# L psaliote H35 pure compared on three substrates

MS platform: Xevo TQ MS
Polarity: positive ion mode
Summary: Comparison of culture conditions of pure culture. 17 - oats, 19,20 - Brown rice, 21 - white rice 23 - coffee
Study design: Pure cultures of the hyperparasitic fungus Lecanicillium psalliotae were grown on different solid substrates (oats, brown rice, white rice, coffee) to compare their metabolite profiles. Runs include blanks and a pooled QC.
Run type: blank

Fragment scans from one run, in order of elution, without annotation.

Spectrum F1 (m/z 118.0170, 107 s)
mz[90.0322]=999
mz[115.0526]=370

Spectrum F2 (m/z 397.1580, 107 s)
mz[147.9607]=289
mz[200.9838]=313
mz[301.3760]=303
mz[309.1546]=776
mz[312.1933]=412
mz[317.0944]=306
mz[317.1666]=419
mz[357.0113]=359
mz[359.1548]=715
mz[378.3404]=999

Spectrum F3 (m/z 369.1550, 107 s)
mz[156.9896]=130
mz[170.0049]=183
mz[208.8309]=164
mz[239.9031]=141
mz[266.9967]=325
mz[320.1463]=116
mz[328.8117]=128
mz[332.0032]=200
mz[332.1402]=184
mz[355.0719]=999

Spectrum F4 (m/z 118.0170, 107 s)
mz[77.0369]=925
mz[102.0147]=999

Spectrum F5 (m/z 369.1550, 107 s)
mz[113.9672]=292
mz[147.0690]=328
mz[239.9081]=432
mz[267.0013]=959
mz[268.0036]=261
mz[328.0910]=395
mz[329.0905]=259
mz[330.1186]=288
mz[355.0608]=323
mz[355.0756]=999

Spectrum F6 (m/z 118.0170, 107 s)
mz[89.9720]=452
mz[90.0330]=999
mz[90.0520]=716

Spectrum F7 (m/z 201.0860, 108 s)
mz[96.9618]=999
mz[97.9622]=154
mz[97.9680]=288
mz[105.9566]=155
mz[107.9742]=177
mz[117.9326]=491
mz[133.9074]=197
mz[141.9546]=233
mz[167.1763]=319
mz[184.9014]=146

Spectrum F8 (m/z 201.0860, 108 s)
mz[96.9608]=999
mz[97.9703]=572
mz[114.9878]=237
mz[115.9775]=406
mz[117.9347]=697
mz[154.9921]=282
mz[158.9630]=688
mz[162.9997]=340
mz[168.1034]=275
mz[183.0358]=361

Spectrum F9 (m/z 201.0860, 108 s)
mz[89.9390]=191
mz[96.9613]=999
mz[97.9703]=483
mz[114.9724]=190
mz[115.9776]=375
mz[117.9366]=713
mz[141.9572]=387
mz[142.9353]=200
mz[156.9673]=202
mz[158.9615]=333

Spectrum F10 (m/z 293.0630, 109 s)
mz[121.9803]=706
mz[161.9145]=476
mz[180.8683]=770
mz[186.8938]=841
mz[213.8835]=650
mz[226.8787]=608
mz[249.0360]=999
mz[250.2059]=498
mz[251.0781]=526
mz[256.2682]=739

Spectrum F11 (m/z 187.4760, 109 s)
mz[79.0536]=229
mz[80.9443]=751
mz[107.9538]=410
mz[139.9872]=689
mz[144.9591]=283
mz[146.0840]=245
mz[149.0215]=999
mz[149.9626]=824
mz[149.9865]=272
mz[172.0907]=290

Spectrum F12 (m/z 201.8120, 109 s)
mz[97.9698]=999
mz[113.9632]=376
mz[120.9716]=685
mz[122.9727]=481
mz[126.0107]=380
mz[161.0968]=796
mz[175.0771]=323
mz[177.0929]=707
mz[183.0213]=389
mz[184.0735]=349

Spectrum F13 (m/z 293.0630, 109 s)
mz[148.9790]=471
mz[159.0423]=643
mz[161.9245]=597
mz[226.8753]=865
mz[233.9013]=517
mz[252.0698]=448
mz[254.0893]=471
mz[254.8720]=494
mz[255.0689]=999
mz[274.9623]=571

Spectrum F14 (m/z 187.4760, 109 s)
mz[104.9548]=299
mz[114.9599]=167
mz[121.9668]=148
mz[139.9857]=371
mz[145.9773]=609
mz[149.0236]=388
mz[149.9682]=514
mz[150.0791]=159
mz[171.0477]=190
mz[172.0647]=999

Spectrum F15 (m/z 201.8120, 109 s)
mz[97.9703]=999
mz[116.9765]=146
mz[122.9685]=164
mz[141.9585]=303
mz[145.0710]=226
mz[159.9652]=272
mz[160.9821]=248
mz[163.0346]=287
mz[185.0367]=276
mz[187.0636]=178

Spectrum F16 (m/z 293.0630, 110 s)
mz[178.9748]=752
mz[213.0242]=325
mz[213.8915]=307
mz[224.8779]=436
mz[249.1313]=407
mz[251.0313]=311
mz[251.0513]=371
mz[255.0293]=503
mz[255.0700]=999
mz[275.0226]=303

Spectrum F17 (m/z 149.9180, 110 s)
mz[65.0355]=740
mz[70.9583]=999
mz[109.9694]=504
mz[111.9728]=561
mz[125.0200]=587
mz[126.0958]=505
mz[130.0038]=493
mz[131.0585]=329
mz[133.0139]=564
mz[134.9622]=294

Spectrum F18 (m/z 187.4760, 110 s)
mz[76.9761]=422
mz[98.9528]=999
mz[104.9527]=374
mz[121.9816]=918
mz[139.9786]=297
mz[145.8984]=588
mz[149.0195]=865
mz[149.9695]=696
mz[150.0711]=505
mz[169.0621]=316

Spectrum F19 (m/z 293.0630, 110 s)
mz[165.0087]=765
mz[167.0193]=802
mz[187.9461]=628
mz[215.0166]=784
mz[230.0822]=858
mz[235.9283]=607
mz[249.0357]=597
mz[249.0726]=609
mz[254.0241]=939
mz[255.0760]=999

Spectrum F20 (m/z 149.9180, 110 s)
mz[70.9419]=930
mz[70.9572]=805
mz[105.0678]=430
mz[111.9713]=454
mz[113.9606]=652
mz[121.0254]=832
mz[122.0862]=652
mz[123.0142]=458
mz[134.0499]=444
mz[135.0838]=999

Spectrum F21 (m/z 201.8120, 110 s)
mz[96.9615]=527
mz[97.9703]=999
mz[113.9686]=466
mz[132.9603]=267
mz[158.0977]=230
mz[161.1228]=262
mz[162.0744]=337
mz[163.0012]=352
mz[164.9876]=233
mz[170.9878]=313

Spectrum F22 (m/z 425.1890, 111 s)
mz[277.1975]=281
mz[281.0564]=366
mz[302.8011]=317
mz[307.1527]=390
mz[316.1648]=468
mz[317.3777]=310
mz[334.0184]=999
mz[337.1926]=295
mz[342.7993]=545
mz[345.8020]=383

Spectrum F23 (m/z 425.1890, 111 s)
mz[113.0615]=495
mz[240.1128]=510
mz[301.2318]=599
mz[318.1442]=634
mz[333.0146]=510
mz[334.0223]=999
mz[343.1332]=532
mz[351.0303]=579
mz[384.1838]=524
mz[392.7216]=495

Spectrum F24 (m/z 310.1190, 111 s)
mz[121.0874]=626
mz[160.8436]=703
mz[163.9835]=828
mz[184.8589]=697
mz[227.0013]=999
mz[229.8588]=790
mz[231.8996]=637
mz[241.1667]=632
mz[246.0536]=632
mz[271.8262]=610

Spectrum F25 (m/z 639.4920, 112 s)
mz[269.3382]=473
mz[303.8833]=453
mz[358.0357]=466
mz[409.0391]=466
mz[458.9217]=706
mz[479.5514]=540
mz[508.0183]=513
mz[508.9150]=546
mz[551.1172]=500
mz[568.1666]=999

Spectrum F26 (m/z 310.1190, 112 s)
mz[136.0577]=999
mz[181.0430]=943
mz[183.0483]=564
mz[195.0499]=584
mz[251.9273]=513
mz[268.9054]=695
mz[271.0881]=617
mz[272.0075]=697
mz[272.1207]=513
mz[273.0092]=579

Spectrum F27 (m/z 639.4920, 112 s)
mz[377.7578]=98
mz[391.8117]=152
mz[409.9211]=125
mz[419.4374]=102
mz[427.0336]=98
mz[443.5232]=107
mz[474.7451]=104
mz[488.0908]=115
mz[623.8521]=139
mz[639.4943]=999

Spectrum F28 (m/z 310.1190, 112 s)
mz[180.8732]=633
mz[225.8617]=639
mz[226.1071]=730
mz[226.9983]=706
mz[250.9016]=730
mz[264.0598]=725
mz[268.9613]=677
mz[270.2787]=999
mz[272.0339]=730
mz[273.0316]=683

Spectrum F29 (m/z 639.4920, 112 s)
mz[166.9137]=86
mz[338.2721]=94
mz[365.6730]=100
mz[442.7536]=94
mz[451.9710]=156
mz[512.7261]=108
mz[517.7062]=85
mz[555.8931]=93
mz[625.0792]=84
mz[639.4925]=999

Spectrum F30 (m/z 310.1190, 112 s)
mz[145.1056]=463
mz[180.0940]=522
mz[180.8710]=612
mz[213.8558]=481
mz[227.0001]=999
mz[254.8727]=679
mz[269.0865]=469
mz[270.2883]=810
mz[272.0282]=454
mz[307.8145]=459

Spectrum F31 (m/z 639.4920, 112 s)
mz[345.0648]=93
mz[411.0413]=85
mz[429.1098]=76
mz[435.2513]=96
mz[468.8166]=100
mz[483.9246]=72
mz[488.5593]=71
mz[554.8713]=170
mz[563.2130]=70
mz[639.4971]=999

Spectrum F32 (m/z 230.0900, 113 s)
mz[109.8759]=566
mz[132.8502]=438
mz[148.9070]=888
mz[148.9883]=433
mz[155.0526]=591
mz[188.0216]=999
mz[230.0860]=936

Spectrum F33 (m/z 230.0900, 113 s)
mz[109.9497]=904
mz[146.9914]=736
mz[148.9090]=719
mz[148.9933]=920
mz[161.0966]=669
mz[188.9346]=912
mz[191.9494]=887
mz[197.0252]=770
mz[201.0479]=999
mz[230.0865]=895

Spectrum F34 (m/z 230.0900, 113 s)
mz[103.0969]=594
mz[130.9050]=665
mz[182.0708]=623
mz[186.1043]=635
mz[195.9854]=606
mz[201.0442]=999
mz[202.0437]=577
mz[204.1186]=731
mz[211.0898]=835
mz[215.0945]=770

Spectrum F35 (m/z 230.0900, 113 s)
mz[109.9475]=505
mz[113.9669]=755
mz[148.9203]=501
mz[149.0018]=511
mz[151.0061]=726
mz[161.0967]=619
mz[167.0156]=635
mz[197.0338]=522
mz[201.0446]=710
mz[215.0862]=999

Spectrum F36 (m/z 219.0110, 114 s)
mz[77.0359]=334
mz[95.9737]=999
mz[96.0754]=370
mz[139.9617]=581
mz[141.0119]=728
mz[142.9097]=518
mz[175.0551]=358
mz[177.0921]=418
mz[178.1197]=601
mz[201.0464]=889

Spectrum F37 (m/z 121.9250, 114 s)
mz[80.0463]=777
mz[97.0302]=999
mz[120.0919]=621

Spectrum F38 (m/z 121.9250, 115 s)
mz[93.0304]=999
mz[94.0751]=786
mz[95.0284]=803
mz[96.0785]=213
mz[105.0705]=524

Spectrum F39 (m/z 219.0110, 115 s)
mz[74.9935]=285
mz[95.9729]=444
mz[96.9614]=343
mz[96.9728]=161
mz[119.0458]=140
mz[139.9650]=372
mz[141.0093]=193
mz[159.0230]=211
mz[178.1267]=159
mz[201.0495]=999

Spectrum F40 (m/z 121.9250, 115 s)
mz[78.0351]=830
mz[80.0543]=571
mz[105.0462]=272
mz[105.0663]=999
mz[106.0268]=480
mz[107.0670]=182
mz[111.0565]=545

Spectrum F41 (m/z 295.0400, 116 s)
mz[171.8771]=471
mz[213.0239]=436
mz[213.8883]=321
mz[224.8743]=410
mz[249.0403]=317
mz[253.8332]=333
mz[256.2591]=999
mz[256.2701]=442
mz[257.2681]=424
mz[281.0475]=583

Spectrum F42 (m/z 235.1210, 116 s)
mz[92.9702]=117
mz[113.9378]=119
mz[138.0638]=98
mz[179.1026]=86
mz[179.1135]=197
mz[193.1092]=84
mz[193.9305]=110
mz[194.9557]=281
mz[195.0869]=999
mz[195.9306]=262

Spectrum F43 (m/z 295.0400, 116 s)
mz[167.9761]=624
mz[168.9995]=586
mz[172.8612]=409
mz[173.8692]=404
mz[197.8896]=350
mz[213.0222]=685
mz[217.8584]=386
mz[255.0850]=389
mz[256.2590]=999
mz[281.0536]=664

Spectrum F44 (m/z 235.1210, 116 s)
mz[98.9752]=94
mz[133.9070]=69
mz[145.0136]=66
mz[168.9814]=129
mz[179.1068]=76
mz[193.9266]=142
mz[194.9510]=411
mz[195.0772]=195
mz[195.0883]=999
mz[195.9311]=150

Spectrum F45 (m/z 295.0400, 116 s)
mz[173.8715]=282
mz[180.8710]=475
mz[213.0173]=274
mz[216.8660]=474
mz[249.0387]=311
mz[255.0641]=540
mz[256.2592]=667
mz[257.2637]=274
mz[277.0331]=258
mz[281.0477]=999

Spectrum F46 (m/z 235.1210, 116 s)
mz[113.9405]=49
mz[138.0669]=119
mz[155.9730]=62
mz[179.1094]=238
mz[193.9261]=176
mz[194.9536]=104
mz[195.0872]=999
mz[195.9131]=64
mz[195.9285]=94
mz[196.0885]=95

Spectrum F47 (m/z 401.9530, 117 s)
mz[273.7928]=999
mz[287.8172]=522
mz[309.8215]=302
mz[313.8432]=354
mz[317.0958]=340
mz[318.7953]=420
mz[320.8113]=405
mz[322.8798]=347
mz[343.1664]=446
mz[361.0800]=350

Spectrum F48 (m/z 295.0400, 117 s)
mz[170.0147]=250
mz[180.8707]=383
mz[212.0356]=275
mz[226.8711]=295
mz[249.0461]=253
mz[254.0301]=275
mz[256.2606]=999
mz[266.0251]=339
mz[281.0370]=249
mz[281.0521]=392

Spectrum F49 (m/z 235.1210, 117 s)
mz[138.0648]=150
mz[150.9612]=55
mz[159.0916]=54
mz[193.9357]=109
mz[194.9533]=174
mz[195.0862]=999
mz[195.9331]=191
mz[195.9691]=80
mz[197.9258]=91
mz[213.9412]=58

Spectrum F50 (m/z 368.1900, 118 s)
mz[121.9686]=384
mz[217.9830]=539
mz[233.0167]=999
mz[235.1771]=605
mz[257.2983]=414
mz[267.0016]=864
mz[285.1045]=598
mz[326.9722]=381
mz[337.2456]=542
mz[355.0717]=737

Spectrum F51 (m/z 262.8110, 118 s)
mz[134.9901]=360
mz[151.9230]=999
mz[162.0084]=313
mz[182.9042]=779
mz[183.0219]=347
mz[184.0062]=374
mz[189.0632]=266
mz[205.9105]=280
mz[223.9104]=323
mz[225.8681]=333

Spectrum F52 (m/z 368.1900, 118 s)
mz[169.0350]=247
mz[267.0023]=502
mz[286.0050]=999
mz[296.2036]=263
mz[324.0609]=279
mz[326.1625]=327
mz[326.9705]=587
mz[327.0784]=491
mz[327.9615]=361
mz[331.1395]=680

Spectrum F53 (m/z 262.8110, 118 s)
mz[137.9615]=606
mz[151.9252]=999
mz[153.1331]=809
mz[179.1085]=590
mz[180.0325]=548
mz[180.9575]=637
mz[180.9949]=564
mz[187.0740]=809
mz[203.0566]=925
mz[224.1482]=778

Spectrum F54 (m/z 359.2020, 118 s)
mz[95.0848]=640
mz[177.8712]=889
mz[236.1519]=815
mz[244.1929]=591
mz[317.2549]=648
mz[340.2318]=555
mz[340.2462]=999
mz[341.0058]=764
mz[341.2362]=546
mz[359.2054]=656

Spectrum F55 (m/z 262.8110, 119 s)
mz[132.9713]=492
mz[151.9223]=999
mz[180.9520]=530
mz[180.9795]=995
mz[220.9908]=516
mz[221.1792]=549
mz[221.9898]=543
mz[224.0071]=445
mz[245.2267]=465
mz[261.1285]=642

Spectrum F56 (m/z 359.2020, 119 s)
mz[174.1118]=382
mz[192.9751]=587
mz[232.8973]=350
mz[245.2020]=409
mz[281.1160]=448
mz[283.0341]=501
mz[302.8624]=369
mz[319.0616]=356
mz[323.2358]=406
mz[341.0085]=999

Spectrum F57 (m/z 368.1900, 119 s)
mz[239.0276]=305
mz[249.0053]=316
mz[278.0432]=408
mz[285.1039]=414
mz[286.9737]=367
mz[327.1074]=370
mz[328.0841]=318
mz[329.2792]=368
mz[351.1650]=308
mz[355.0672]=999

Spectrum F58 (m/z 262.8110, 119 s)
mz[138.9723]=566
mz[151.9220]=999
mz[173.1303]=465
mz[180.9582]=894
mz[207.0291]=522
mz[207.0425]=491
mz[221.9865]=853
mz[223.9021]=477
mz[225.8787]=557
mz[243.8757]=469

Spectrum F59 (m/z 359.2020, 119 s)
mz[194.0785]=233
mz[237.0213]=214
mz[263.1841]=250
mz[279.0423]=380
mz[301.0597]=241
mz[318.9733]=332
mz[319.1634]=201
mz[319.7842]=305
mz[340.2413]=999
mz[341.0191]=324

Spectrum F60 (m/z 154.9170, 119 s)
mz[72.9376]=426
mz[74.9455]=29
mz[78.9953]=48
mz[81.0435]=26
mz[85.0236]=60
mz[109.1007]=29
mz[113.9628]=999
mz[114.0459]=28
mz[114.9677]=44
mz[126.0490]=25

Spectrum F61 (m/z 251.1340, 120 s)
mz[61.9660]=762
mz[64.0902]=466
mz[153.0634]=470
mz[167.9171]=723
mz[190.9283]=962
mz[192.9841]=841
mz[193.0864]=999
mz[201.0719]=536
mz[210.9900]=686
mz[211.9895]=675

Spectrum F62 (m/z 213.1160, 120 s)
mz[90.9051]=147
mz[113.9412]=135
mz[129.9354]=95
mz[130.9707]=63
mz[131.9310]=999
mz[132.9299]=55
mz[133.9258]=435
mz[143.9968]=57
mz[174.0557]=68
mz[189.0154]=57

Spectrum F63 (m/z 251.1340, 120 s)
mz[150.9156]=455
mz[160.9990]=570
mz[167.9174]=728
mz[192.9810]=999
mz[193.0952]=459
mz[194.0861]=626
mz[194.9745]=466
mz[213.0551]=435
mz[213.9878]=816
mz[226.9850]=518

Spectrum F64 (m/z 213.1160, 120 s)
mz[90.9030]=327
mz[92.9025]=114
mz[113.9435]=113
mz[126.9572]=132
mz[129.9329]=135
mz[131.9304]=999
mz[133.9261]=653
mz[134.9318]=116
mz[138.9556]=87
mz[174.1121]=112

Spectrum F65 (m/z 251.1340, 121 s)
mz[81.0713]=333
mz[137.9676]=265
mz[167.0770]=271
mz[192.9814]=999
mz[192.9911]=365
mz[193.0829]=285
mz[193.9844]=347
mz[194.9577]=276
mz[195.1183]=406
mz[212.1446]=338

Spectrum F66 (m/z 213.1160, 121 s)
mz[90.9047]=242
mz[92.8980]=61
mz[131.9287]=999
mz[132.9334]=152
mz[133.0642]=61
mz[133.9183]=120
mz[133.9298]=421
mz[138.9933]=63
mz[142.9060]=60
mz[174.0270]=59

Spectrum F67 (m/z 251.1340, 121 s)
mz[131.0890]=238
mz[160.9176]=305
mz[169.9877]=254
mz[192.9799]=999
mz[193.9823]=295
mz[210.0288]=243
mz[210.9864]=252
mz[212.1138]=312
mz[213.8914]=236
mz[235.1264]=320

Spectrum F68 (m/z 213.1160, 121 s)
mz[83.0534]=77
mz[90.9031]=286
mz[92.9007]=139
mz[113.9425]=116
mz[131.9296]=999
mz[132.9335]=92
mz[133.9236]=345
mz[156.9438]=79
mz[172.0587]=103
mz[190.0562]=105

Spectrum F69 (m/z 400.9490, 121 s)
mz[110.0577]=878
mz[169.0687]=688
mz[206.9135]=575
mz[209.9401]=848
mz[305.9081]=584
mz[306.9111]=554
mz[319.1722]=999
mz[343.1798]=829
mz[345.1852]=609
mz[356.1048]=686

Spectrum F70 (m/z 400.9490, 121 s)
mz[161.9624]=284
mz[201.9882]=321
mz[218.9832]=293
mz[247.9551]=345
mz[273.7895]=409
mz[304.8525]=351
mz[319.1779]=409
mz[322.1698]=999
mz[327.1693]=349
mz[361.1838]=493

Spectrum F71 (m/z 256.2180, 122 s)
mz[132.9373]=791
mz[133.0022]=855
mz[137.9602]=587
mz[159.0788]=749
mz[169.1211]=582
mz[176.9299]=999
mz[194.9775]=481
mz[216.0733]=459
mz[229.8257]=578
mz[241.1867]=647

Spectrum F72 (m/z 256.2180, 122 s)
mz[133.0031]=625
mz[135.0585]=572
mz[154.0113]=970
mz[170.0185]=999
mz[171.9671]=713
mz[173.0017]=545
mz[173.9693]=741
mz[176.9327]=605
mz[180.7805]=633
mz[256.2185]=688

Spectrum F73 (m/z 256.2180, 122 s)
mz[132.9035]=211
mz[136.0713]=216
mz[137.9599]=203
mz[147.1201]=221
mz[174.0070]=233
mz[174.1397]=273
mz[176.9302]=999
mz[198.0936]=226
mz[217.9608]=601
mz[219.1062]=233

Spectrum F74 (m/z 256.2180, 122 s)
mz[96.9563]=431
mz[171.8629]=493
mz[173.9675]=923
mz[176.9252]=691
mz[194.9434]=539
mz[196.9562]=502
mz[200.1144]=543
mz[217.0226]=502
mz[217.9601]=818
mz[219.0602]=999

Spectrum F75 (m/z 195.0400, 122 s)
mz[110.0723]=84
mz[113.9639]=112
mz[138.0664]=999
mz[139.0682]=64

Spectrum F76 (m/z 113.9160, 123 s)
mz[89.0415]=999

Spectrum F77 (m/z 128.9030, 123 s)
mz[93.0543]=881
mz[103.0547]=775
mz[112.0359]=999
mz[112.0836]=342

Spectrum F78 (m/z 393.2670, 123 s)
mz[200.9844]=443
mz[210.9949]=271
mz[268.1823]=316
mz[308.1114]=234
mz[309.1585]=381
mz[311.1683]=999
mz[312.1717]=668
mz[325.3499]=268
mz[350.0526]=268
mz[377.3123]=485

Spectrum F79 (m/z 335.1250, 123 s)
mz[209.9581]=266
mz[253.0879]=202
mz[253.8556]=295
mz[254.8632]=196
mz[255.0713]=322
mz[255.8580]=231
mz[275.9532]=403
mz[276.9675]=999
mz[294.9778]=251
mz[295.1361]=261

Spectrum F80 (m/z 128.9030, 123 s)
mz[72.9365]=84
mz[102.0169]=328
mz[112.0418]=999
mz[113.0413]=475

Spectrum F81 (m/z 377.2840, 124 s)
mz[159.1154]=154
mz[250.1716]=145
mz[251.1773]=999
mz[253.1956]=154
mz[265.2014]=160
mz[333.1570]=215
mz[335.1531]=329
mz[335.1712]=648
mz[336.1711]=675
mz[337.1783]=519

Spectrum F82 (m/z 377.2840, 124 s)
mz[153.0714]=222
mz[155.0879]=152
mz[194.0775]=150
mz[251.1815]=505
mz[252.1829]=221
mz[333.1534]=143
mz[334.1436]=143
mz[335.1689]=999
mz[336.1767]=447
mz[337.1850]=260

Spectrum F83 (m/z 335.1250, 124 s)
mz[154.0126]=308
mz[210.8505]=178
mz[247.9645]=270
mz[251.0197]=284
mz[252.0764]=198
mz[253.9513]=247
mz[256.8790]=186
mz[275.9610]=351
mz[276.9656]=999
mz[277.9787]=245

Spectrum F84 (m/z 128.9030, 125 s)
mz[74.9393]=999
mz[85.0504]=754
mz[88.0061]=701
mz[112.0403]=631
mz[113.9634]=561

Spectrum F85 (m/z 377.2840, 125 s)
mz[155.0843]=154
mz[159.1161]=177
mz[197.1313]=183
mz[251.1812]=334
mz[297.1368]=164
mz[333.1454]=244
mz[334.1551]=129
mz[335.1651]=999
mz[336.1711]=202
mz[337.1772]=242

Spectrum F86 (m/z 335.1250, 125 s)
mz[209.9620]=265
mz[239.0777]=279
mz[253.8560]=511
mz[256.8585]=888
mz[275.9592]=939
mz[276.9632]=999
mz[276.9813]=406
mz[277.9755]=269
mz[293.2179]=364
mz[317.1472]=327

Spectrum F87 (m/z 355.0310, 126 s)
mz[103.0750]=164
mz[164.8743]=170
mz[223.1031]=182
mz[254.8669]=999
mz[255.8717]=321
mz[256.8629]=323
mz[272.8832]=346
mz[274.9665]=165
mz[315.2600]=265
mz[340.2369]=238

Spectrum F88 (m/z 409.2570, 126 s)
mz[155.9906]=515
mz[170.0016]=280
mz[184.0185]=393
mz[213.9518]=410
mz[268.1079]=624
mz[303.1796]=323
mz[309.1463]=339
mz[310.1529]=330
mz[327.1436]=304
mz[368.2356]=999

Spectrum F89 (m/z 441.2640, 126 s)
mz[226.0697]=476
mz[258.1584]=414
mz[332.9660]=850
mz[358.9313]=528
mz[358.9794]=374
mz[360.9697]=999
mz[365.9792]=435
mz[399.2178]=756
mz[400.9813]=593
mz[401.9844]=807

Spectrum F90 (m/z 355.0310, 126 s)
mz[158.0108]=348
mz[166.8720]=474
mz[197.0584]=279
mz[197.9962]=292
mz[210.8724]=305
mz[230.8967]=333
mz[254.8692]=999
mz[256.0655]=323
mz[314.0975]=410
mz[340.2375]=394

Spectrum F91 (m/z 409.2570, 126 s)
mz[127.9908]=727
mz[142.0105]=410
mz[170.0055]=376
mz[184.0162]=474
mz[238.0883]=361
mz[240.0772]=494
mz[271.2071]=415
mz[327.2089]=944
mz[328.1438]=504
mz[368.2307]=999

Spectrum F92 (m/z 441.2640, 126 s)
mz[147.0665]=514
mz[260.9893]=827
mz[315.9645]=446
mz[331.9573]=999
mz[332.9662]=988
mz[360.9551]=472
mz[360.9807]=433
mz[400.9817]=429
mz[403.0111]=610
mz[403.3625]=478

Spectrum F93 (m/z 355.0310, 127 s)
mz[164.8758]=218
mz[191.0560]=160
mz[216.9373]=129
mz[222.0952]=271
mz[254.8732]=999
mz[256.8785]=137
mz[297.8687]=126
mz[313.1769]=133
mz[315.1114]=191
mz[341.0096]=133

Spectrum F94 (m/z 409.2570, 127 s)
mz[169.9958]=198
mz[212.0521]=207
mz[240.0824]=224
mz[241.0889]=233
mz[253.0866]=173
mz[254.0980]=203
mz[268.1109]=169
mz[327.2147]=223
mz[349.8971]=194
mz[368.2357]=999

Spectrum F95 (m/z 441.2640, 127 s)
mz[137.0906]=880
mz[247.9769]=814
mz[331.9591]=906
mz[332.9582]=999
mz[341.0073]=682
mz[360.9590]=750
mz[360.9801]=613
mz[362.9702]=736
mz[400.9799]=938
mz[401.9952]=625

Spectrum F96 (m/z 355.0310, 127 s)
mz[164.8727]=654
mz[195.0788]=151
mz[210.8787]=243
mz[222.0999]=181
mz[254.8676]=999
mz[266.0724]=132
mz[272.8814]=227
mz[312.1406]=154
mz[314.2160]=154
mz[341.0173]=263

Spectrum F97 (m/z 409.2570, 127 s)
mz[129.0021]=248
mz[141.9709]=446
mz[170.0020]=642
mz[189.1649]=258
mz[254.0839]=229
mz[327.2173]=440
mz[328.1775]=239
mz[351.2070]=352
mz[368.2314]=999
mz[373.9957]=223

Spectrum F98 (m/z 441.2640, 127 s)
mz[260.9856]=329
mz[329.9699]=342
mz[331.9597]=985
mz[332.9686]=723
mz[360.9670]=526
mz[363.0445]=434
mz[372.9893]=902
mz[400.9821]=999
mz[401.9977]=441
mz[402.9943]=443

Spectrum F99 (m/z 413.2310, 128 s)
mz[189.9730]=767
mz[285.9833]=602
mz[306.3687]=741
mz[334.0101]=787
mz[335.1666]=953
mz[354.9781]=774
mz[375.3495]=880
mz[382.9366]=781
mz[396.2690]=999
mz[397.2824]=602

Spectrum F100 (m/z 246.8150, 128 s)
mz[93.9752]=624
mz[132.9730]=999
mz[166.9773]=726
mz[188.9024]=653
mz[188.9138]=630
mz[190.9342]=609
mz[192.9826]=630
mz[204.1301]=591
mz[207.1563]=917
mz[208.0092]=890
